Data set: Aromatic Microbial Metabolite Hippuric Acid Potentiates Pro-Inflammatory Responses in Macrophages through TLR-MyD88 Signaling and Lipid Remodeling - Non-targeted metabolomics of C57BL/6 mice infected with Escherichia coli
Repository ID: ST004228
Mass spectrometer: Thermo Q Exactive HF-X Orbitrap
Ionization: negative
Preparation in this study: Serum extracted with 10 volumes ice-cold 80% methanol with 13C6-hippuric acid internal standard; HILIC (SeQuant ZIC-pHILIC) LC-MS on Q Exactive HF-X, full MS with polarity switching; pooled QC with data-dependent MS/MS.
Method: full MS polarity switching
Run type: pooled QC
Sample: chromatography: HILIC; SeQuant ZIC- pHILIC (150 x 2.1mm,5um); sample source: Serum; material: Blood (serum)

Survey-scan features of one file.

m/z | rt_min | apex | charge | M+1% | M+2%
281.2409 | 2.50 | 7.9e5 | - | - | -
295.2279 | 2.50 | 5.1e5 | - | - | -
297.0472 | 2.50 | 4.4e5 | - | - | -
69.8091 | 2.50 | 4.1e5 | - | - | -
167.0376 | 2.50 | 3.7e5 | - | - | -
209.1183 | 2.50 | 3.0e5 | - | - | -
130.0872 | 2.50 | 2.8e5 | - | - | -
596.3580 | 2.50 | 2.1e5 | - | - | -
207.1027 | 2.50 | 2.0e5 | - | - | -
269.2487 | 2.52 | 9.6e5 | - | - | -
267.2331 | 2.52 | 7.2e5 | - | - | -
317.2123 | 2.52 | 4.4e5 | - | - | -
183.0675 | 2.52 | 2.6e5 | - | - | -
139.0230 | 2.52 | 2.1e5 | - | - | -
277.1809 | 2.54 | 6.2e5 | 1 | 21 | -
275.2019 | 2.54 | 3.2e5 | - | - | -
190.1449 | 2.54 | 2.3e5 | - | - | -
237.1860 | 2.54 | 2.1e5 | - | - | -
75.0101 | 2.56 | 2.6e6 | - | - | -
188.0023 | 2.56 | 7.1e5 | - | - | -
149.0094 | 2.56 | 7.0e5 | - | - | -
217.0176 | 2.56 | 3.8e5 | - | - | -
167.0201 | 2.56 | 3.8e5 | - | - | -
499.2933 | 2.56 | 3.5e5 | - | - | -
242.2208 | 2.56 | 2.0e5 | - | - | -
297.2435 | 2.58 | 5.3e5 | - | - | -
166.0404 | 2.58 | 4.4e5 | - | - | -
155.1077 | 2.58 | 4.1e5 | - | - | -
185.1183 | 2.58 | 3.4e5 | - | - | -
240.0595 | 2.58 | 3.4e5 | - | - | -
344.2314 | 2.58 | 2.5e5 | - | - | -
187.1339 | 2.58 | 2.4e5 | - | - | -
107.0169 | 2.58 | 2.4e5 | - | - | -
894.5881 | 2.58 | 2.4e5 | - | - | -
347.7121 | 2.58 | 2.3e5 | - | - | -
329.2397 | 2.58 | 2.0e5 | - | - | -
165.0408 | 2.60 | 4.2e6 | - | - | -
512.2690 | 2.60 | 1.1e6 | - | - | -
313.0786 | 2.60 | 7.2e5 | 1 | 19 | -
157.0870 | 2.60 | 4.2e5 | - | - | -
213.1497 | 2.60 | 3.9e5 | - | - | -
200.1737 | 2.60 | 2.7e5 | - | - | -
419.2936 | 2.60 | 2.4e5 | - | - | -
177.0921 | 2.60 | 2.4e5 | - | - | -
173.1012 | 2.60 | 2.2e5 | - | - | -
270.2522 | 2.60 | 2.1e5 | - | - | -
221.1548 | 2.60 | 2.0e5 | - | - | -
197.1547 | 2.62 | 3.5e5 | - | - | -
322.0473 | 2.62 | 2.4e5 | - | - | -
93.0188 | 2.62 | 2.3e5 | - | - | -
371.0661 | 2.62 | 2.2e5 | - | - | -
133.0505 | 2.62 | 2.1e5 | - | - | -
149.0008 | 2.63 | 3.5e6 | - | - | -
101.0607 | 2.63 | 2.2e6 | - | - | -
498.2900 | 2.63 | 1.2e6 | - | - | -
183.0677 | 2.63 | 5.3e5 | - | - | -
311.2230 | 2.63 | 3.3e5 | - | - | -
142.0998 | 2.63 | 3.0e5 | - | - | -
374.2450 | 2.63 | 2.7e5 | - | - | -
146.0247 | 2.63 | 2.7e5 | - | - | -
279.2243 | 2.63 | 2.6e5 | - | - | -
608.3583 | 2.63 | 2.4e5 | - | - | -
447.0643 | 2.63 | 2.2e5 | - | - | -
449.3041 | 2.63 | 2.1e5 | - | - | -
178.0509 | 2.65 | 3.4e6 | - | - | -
78.9590 | 2.65 | 1.3e6 | - | - | -
115.0036 | 2.65 | 4.0e5 | - | - | -
145.0505 | 2.65 | 3.7e5 | - | - | -
163.1128 | 2.67 | 1.3e6 | - | - | -
75.0143 | 2.67 | 8.4e5 | - | - | -
285.2072 | 2.67 | 4.1e5 | - | - | -
98.0247 | 2.67 | 2.1e5 | - | - | -
606.3432 | 2.69 | 1.0e6 | 1 | 37 | -
523.3604 | 2.69 | 6.1e5 | - | - | -
107.0502 | 2.69 | 3.7e5 | - | - | -
578.3109 | 2.69 | 3.4e5 | - | - | -
821.5754 | 2.69 | 3.2e5 | - | - | -
74.9909 | 2.69 | 3.2e5 | - | - | -
361.2023 | 2.69 | 2.8e5 | - | - | -
75.0206 | 2.69 | 2.7e5 | - | - | -
169.1234 | 2.69 | 2.6e5 | - | - | -
405.2649 | 2.71 | 1.0e6 | 1 | 35 | -
135.9709 | 2.71 | 5.3e5 | - | - | -
169.0175 | 2.71 | 4.3e5 | - | - | -
513.2729 | 2.71 | 3.7e5 | - | - | -
149.0008 | 2.73 | 3.0e6 | - | - | -
172.0979 | 2.73 | 2.0e6 | - | - | -
190.0544 | 2.73 | 1.4e6 | - | - | -
520.3414 | 2.73 | 1.3e6 | 1 | 25 | -
570.3420 | 2.73 | 1.1e6 | 1 | 32 | -
206.0822 | 2.73 | 1.1e6 | - | - | -
325.1844 | 2.73 | 8.4e5 | - | - | -
130.9441 | 2.73 | 8.0e5 | - | - | -
213.0153 | 2.73 | 6.7e5 | - | - | -
507.2520 | 2.73 | 6.6e5 | - | - | -
171.1027 | 2.73 | 6.4e5 | - | - | -
248.0802 | 2.73 | 6.4e5 | 2 | 31 | -
196.0251 | 2.73 | 6.2e5 | - | - | -
484.2601 | 2.73 | 5.7e5 | 1 | 52 | -
283.1916 | 2.73 | 4.5e5 | - | - | -
543.3295 | 2.73 | 4.5e5 | - | - | -
550.3160 | 2.73 | 4.3e5 | - | - | -
540.3312 | 2.73 | 3.9e5 | - | - | -
455.2206 | 2.73 | 3.6e5 | - | - | -
870.5885 | 2.73 | 3.2e5 | - | - | -
528.2949 | 2.73 | 3.0e5 | - | - | -
238.1087 | 2.73 | 2.9e5 | - | - | -
447.2885 | 2.73 | 2.5e5 | - | - | -
151.0166 | 2.73 | 2.3e5 | - | - | -
628.3266 | 2.75 | 4.1e6 | 1 | 40 | 6
518.3256 | 2.75 | 3.9e6 | 1 | 28 | -
524.2788 | 2.75 | 3.6e6 | 1 | 29 | -
476.2786 | 2.75 | 2.9e6 | 1 | 26 | -
101.0244 | 2.75 | 2.8e6 | - | - | -
463.2835 | 2.75 | 2.6e6 | 1 | 21 | 29
481.2364 | 2.75 | 2.1e6 | 1 | 27 | -
158.0822 | 2.75 | 1.6e6 | - | - | -
461.2685 | 2.75 | 1.6e6 | 1 | 22 | -
391.2857 | 2.75 | 1.5e6 | 1 | 30 | -
492.3101 | 2.75 | 1.3e6 | 1 | 35 | -
152.9958 | 2.75 | 1.2e6 | - | - | -
180.0193 | 2.75 | 1.2e6 | - | - | -
478.2943 | 2.75 | 8.8e5 | 1 | 34 | -
154.0873 | 2.75 | 8.1e5 | - | - | -
238.1280 | 2.75 | 7.9e5 | - | - | -
483.2521 | 2.75 | 7.7e5 | - | - | -
145.0504 | 2.75 | 7.0e5 | - | - | -
602.3109 | 2.75 | 7.0e5 | - | - | -
419.2573 | 2.75 | 6.8e5 | - | - | -
115.9206 | 2.75 | 5.8e5 | - | - | -
847.5920 | 2.75 | 5.0e5 | - | - | -
594.3421 | 2.75 | 4.3e5 | - | - | -
763.5620 | 2.75 | 2.8e5 | - | - | -
145.0830 | 2.75 | 2.4e5 | - | - | -
536.2793 | 2.75 | 2.3e5 | - | - | -
564.3314 | 2.75 | 2.1e5 | - | - | -
464.2785 | 2.76 | 3.8e6 | 1 | 19 | -
500.2788 | 2.76 | 2.7e6 | 1 | 32 | -
115.0400 | 2.76 | 2.6e6 | - | - | -
457.2366 | 2.76 | 2.4e6 | 1 | 24 | -
78.9590 | 2.76 | 2.1e6 | - | - | -
522.3570 | 2.76 | 2.1e6 | - | - | -
144.0665 | 2.76 | 1.8e6 | - | - | -
468.2496 | 2.76 | 1.8e6 | 1 | 22 | -
452.2787 | 2.76 | 1.7e6 | 1 | 19 | -
480.3100 | 2.76 | 1.0e6 | 1 | 29 | -
407.2207 | 2.76 | 8.0e5 | - | - | -
566.3258 | 2.76 | 7.9e5 | 1 | 47 | -
311.1688 | 2.76 | 6.4e5 | - | - | -
165.0556 | 2.76 | 5.4e5 | - | - | -
496.2816 | 2.76 | 5.2e5 | 1 | 44 | -
96.9774 | 2.76 | 4.7e5 | - | - | -
151.0400 | 2.76 | 4.6e5 | - | - | -
143.0713 | 2.76 | 4.2e5 | - | - | -
498.2631 | 2.76 | 4.0e5 | - | - | -
68.9957 | 2.76 | 3.8e5 | - | - | -
185.0819 | 2.76 | 3.7e5 | - | - | -
363.2181 | 2.76 | 3.2e5 | - | - | -
137.0009 | 2.76 | 2.9e5 | - | - | -
102.3102 | 2.76 | 2.4e5 | - | - | -
128.5726 | 2.76 | 2.1e5 | - | - | -
177.0227 | 2.78 | 2.5e6 | - | - | -
125.0545 | 2.78 | 2.0e6 | - | - | -
488.2787 | 2.78 | 1.8e6 | 1 | 24 | -
257.1759 | 2.78 | 1.8e6 | - | - | -
156.0666 | 2.78 | 1.2e6 | - | - | -
554.3108 | 2.78 | 1.1e6 | 1 | 19 | -
542.3258 | 2.78 | 9.3e5 | - | - | -
619.2897 | 2.78 | 8.5e5 | - | - | -
490.2944 | 2.78 | 6.1e5 | - | - | -
492.2499 | 2.78 | 5.2e5 | - | - | -
125.0009 | 2.78 | 5.1e5 | - | - | -
184.0651 | 2.78 | 5.1e5 | - | - | -
365.2334 | 2.78 | 5.0e5 | - | - | -
75.0031 | 2.78 | 4.3e5 | - | - | -
423.2520 | 2.78 | 4.0e5 | - | - | -
139.0829 | 2.78 | 3.9e5 | - | - | -
508.2593 | 2.78 | 3.8e5 | - | - | -
233.0127 | 2.78 | 3.4e5 | - | - | -
159.1026 | 2.78 | 3.2e5 | - | - | -
245.0073 | 2.78 | 3.2e5 | - | - | -
512.2790 | 2.78 | 2.4e5 | - | - | -
249.0881 | 2.80 | 3.8e6 | - | - | -
134.0611 | 2.80 | 3.6e6 | - | - | -
146.0281 | 2.80 | 3.6e6 | - | - | -
171.0564 | 2.80 | 3.1e6 | - | - | -
201.1133 | 2.80 | 3.0e6 | - | - | -
188.0353 | 2.80 | 2.5e6 | - | - | -
167.0713 | 2.80 | 2.0e6 | - | - | -
125.0243 | 2.80 | 1.8e6 | - | - | -
255.1603 | 2.80 | 1.6e6 | - | - | -
186.0751 | 2.80 | 1.6e6 | - | - | -
131.0712 | 2.80 | 1.5e6 | - | - | -
127.0764 | 2.80 | 1.4e6 | - | - | -
147.0662 | 2.80 | 1.2e6 | - | - | -
145.0505 | 2.80 | 1.1e6 | - | - | -
337.0390 | 2.80 | 1.0e6 | - | - | -
128.0842 | 2.80 | 1.0e6 | - | - | -
379.1407 | 2.80 | 8.2e5 | - | - | -
143.0349 | 2.80 | 8.2e5 | - | - | -
